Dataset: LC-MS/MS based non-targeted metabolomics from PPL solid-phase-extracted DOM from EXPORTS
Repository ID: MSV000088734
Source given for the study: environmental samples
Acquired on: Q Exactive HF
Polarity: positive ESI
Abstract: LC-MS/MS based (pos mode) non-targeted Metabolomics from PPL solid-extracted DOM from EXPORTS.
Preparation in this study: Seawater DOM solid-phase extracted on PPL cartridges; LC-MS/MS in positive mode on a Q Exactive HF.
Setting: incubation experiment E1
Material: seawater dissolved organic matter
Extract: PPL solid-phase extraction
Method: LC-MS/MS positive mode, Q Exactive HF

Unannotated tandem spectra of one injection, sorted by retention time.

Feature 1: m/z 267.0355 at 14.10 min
<m_z>267.0365 265.0202 252.9842 229.0014 227.0219 225.0401 211.0281 187.9416 91.0578 73.0474</m_z>
<relInt>27 22 31 41 15 7 9 8 93 100</relInt>

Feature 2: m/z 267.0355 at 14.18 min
<m_z>267.0356 265.0195 252.9836 251.0045 248.9905 247.0111 229.0015 227.0222 225.0434 211.0273 210.9909 91.0579 75.0267 73.0474</m_z>
<relInt>23 19 27 6 5 4 34 11 5 5 3 91 4 100</relInt>

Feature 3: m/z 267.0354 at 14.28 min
<m_z>267.0350 265.0197 252.9837 251.0047 248.9896 247.0118 229.0013 227.0220 225.0427 211.0273 114.0734 91.0578 73.0474</m_z>
<relInt>21 20 24 8 4 6 34 12 6 5 5 85 100</relInt>

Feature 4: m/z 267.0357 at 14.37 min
<m_z>267.0351 265.0201 252.9831 251.0048 248.9896 247.0125 229.0013 227.0221 225.0429 220.9814 219.8765 211.0273 203.8821 192.9847 190.9893 114.0740 91.0579 73.0474 67.9362 51.9413</m_z>
<relInt>21 19 28 8 3 7 41 13 7 17 5 5 3 5 6 4 92 100 5 3</relInt>

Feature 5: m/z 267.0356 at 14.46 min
<m_z>267.0353 265.0197 252.9835 251.0041 248.9894 247.0125 229.0014 227.0230 225.0426 211.0265 91.0579 73.0474</m_z>
<relInt>21 23 29 8 5 4 38 11 7 5 94 100</relInt>

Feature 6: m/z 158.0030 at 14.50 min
<m_z>148.0174 125.0027 116.0709 113.0601 106.9923 100.0762 97.0080 87.0556 78.9976 74.0606 72.0815 63.0028 57.0341</m_z>
<relInt>6 100 5 6 41 4 31 3 15 4 8 3 4</relInt>

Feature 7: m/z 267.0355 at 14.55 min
<m_z>267.0354 265.0192 252.9835 251.0049 248.9884 247.0132 229.0014 227.0224 225.0435 211.0283 203.8811 192.9833 114.0741 91.0579 75.0273 73.0474 61.0115</m_z>
<relInt>23 26 33 9 5 9 40 13 8 6 5 3 6 90 3 100 3</relInt>

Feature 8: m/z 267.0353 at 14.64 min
<m_z>267.0354 265.0193 252.9833 251.0041 248.9895 247.0131 229.0015 227.0220 225.0430 211.0272 114.0738 91.0578 73.0474</m_z>
<relInt>24 19 27 8 5 5 39 13 5 6 4 88 100</relInt>

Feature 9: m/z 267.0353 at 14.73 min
<m_z>267.0355 265.0193 252.9833 251.0050 248.9887 247.0125 229.0014 227.0225 225.0427 211.0278 114.0737 91.0578 73.0474 61.0112</m_z>
<relInt>22 23 26 8 5 5 38 14 6 6 5 94 100 4</relInt>

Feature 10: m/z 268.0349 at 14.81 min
<m_z>268.0358 266.0197 253.9834 252.0035 251.9718 249.9906 230.0018 229.0024 228.0219 226.0439 217.9015 217.8764 212.0279 92.0623 92.0574 91.0578 74.0510 74.0471 73.0474 71.0100 71.0056 59.0538</m_z>
<relInt>20 31 29 8 5 8 30 14 8 4 18 8 4 7 15 82 13 23 100 8 13 4</relInt>

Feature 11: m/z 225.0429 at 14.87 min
<m_z>225.0425 218.5528 173.4167 151.1049 115.5089 87.1375 62.8134 59.0454 57.5148 50.8209 50.1226</m_z>
<relInt>100 12 3 3 3 3 3 3 3 2 2</relInt>

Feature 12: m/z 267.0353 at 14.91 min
<m_z>267.0350 265.0195 252.9832 251.0048 248.9888 247.0139 240.9471 229.0015 227.0224 225.0418 211.0276 114.0738 91.0578 73.0474</m_z>
<relInt>23 22 27 9 4 6 3 37 11 5 6 5 92 100</relInt>

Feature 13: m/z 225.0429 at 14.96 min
<m_z>225.0428 220.8314 117.8820 93.0540 77.0092</m_z>
<relInt>100 3 3 3 3</relInt>

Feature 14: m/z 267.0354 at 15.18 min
<m_z>267.0353 265.0200 252.9834 251.0048 250.9716 248.9888 247.0118 229.0016 227.0220 225.0426 211.0258 114.0737 91.0579 73.0474</m_z>
<relInt>20 21 26 9 3 5 6 38 12 7 5 4 91 100</relInt>

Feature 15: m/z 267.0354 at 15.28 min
<m_z>267.0350 265.0197 252.9832 251.0040 248.9874 247.0118 229.0014 227.0224 225.0430 211.0274 114.0733 91.0578 73.0474</m_z>
<relInt>20 22 25 8 4 5 36 11 7 6 5 87 100</relInt>

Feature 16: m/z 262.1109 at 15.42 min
<m_z>239.0950 223.9140 221.0846 91.0579 73.0475 66.8840 61.9398</m_z>
<relInt>100 11 14 49 39 6 6</relInt>

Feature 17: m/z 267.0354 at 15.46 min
<m_z>267.0352 265.0197 252.9832 251.0038 248.9887 247.0123 229.0014 227.0225 225.0429 211.0267 210.9920 114.0735 91.0579 73.0474</m_z>
<relInt>20 20 26 8 4 5 36 10 7 5 3 4 87 100</relInt>

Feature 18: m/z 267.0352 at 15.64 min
<m_z>267.0350 265.0198 252.9833 251.0036 248.9888 247.0123 229.0014 227.0221 225.0429 211.0277 114.0734 91.0578 73.0474</m_z>
<relInt>23 24 29 9 5 5 38 12 7 6 7 91 100</relInt>

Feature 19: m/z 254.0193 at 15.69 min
<m_z>230.0009 224.2290 101.1195 91.0573 73.0471</m_z>
<relInt>63 44 36 64 100</relInt>

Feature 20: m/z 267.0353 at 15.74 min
<m_z>267.0350 265.0197 252.9832 251.0039 248.9878 247.0123 229.0015 227.0223 225.0420 211.0274 114.0736 91.0578 73.0474</m_z>
<relInt>21 25 27 9 5 7 35 12 6 6 5 92 100</relInt>

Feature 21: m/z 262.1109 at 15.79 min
<m_z>247.2052 239.0953 224.2273 178.9791 91.0580 73.0474</m_z>
<relInt>7 100 7 5 47 39</relInt>

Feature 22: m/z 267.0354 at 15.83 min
<m_z>267.0349 265.0198 252.9834 251.0042 250.9680 248.9881 247.0131 240.9464 229.0016 227.0222 225.0431 211.0273 114.0739 91.0579 73.0474 61.0110</m_z>
<relInt>19 20 25 7 3 5 6 4 34 11 6 6 5 77 100 3</relInt>

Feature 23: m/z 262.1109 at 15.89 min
<m_z>239.0951 221.0857 153.0167 91.0577 73.0474</m_z>
<relInt>100 8 6 54 35</relInt>

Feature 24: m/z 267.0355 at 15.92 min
<m_z>267.0354 265.0200 252.9837 251.0044 248.9888 247.0134 229.0016 227.0226 225.0429 211.0270 114.0739 91.0579 73.0474</m_z>
<relInt>23 24 25 8 5 4 36 11 6 6 4 84 100</relInt>

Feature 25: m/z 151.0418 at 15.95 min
<m_z>151.0419 123.0801 110.0798 109.1015 109.0650 105.0702 100.9361 95.0859 95.0496 86.0242 82.0531 81.0705 75.0444 69.0578 69.0451 67.0300</m_z>
<relInt>97 61 37 29 55 37 100 63 28 42 79 50 25 60 41 32</relInt>

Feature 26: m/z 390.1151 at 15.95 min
<m_z>338.2463 301.0393 285.0457 283.0300 267.0024 220.2327 218.1416 201.7727 115.1188</m_z>
<relInt>6 8 58 100 6 16 6 5 5</relInt>

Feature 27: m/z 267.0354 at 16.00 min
<m_z>267.0353 265.0197 252.9832 251.0050 248.9879 247.0127 229.0016 227.0227 225.0426 211.0271 114.0737 91.0579 73.0474 61.0110</m_z>
<relInt>22 21 26 8 4 6 37 11 7 6 6 84 100 3</relInt>
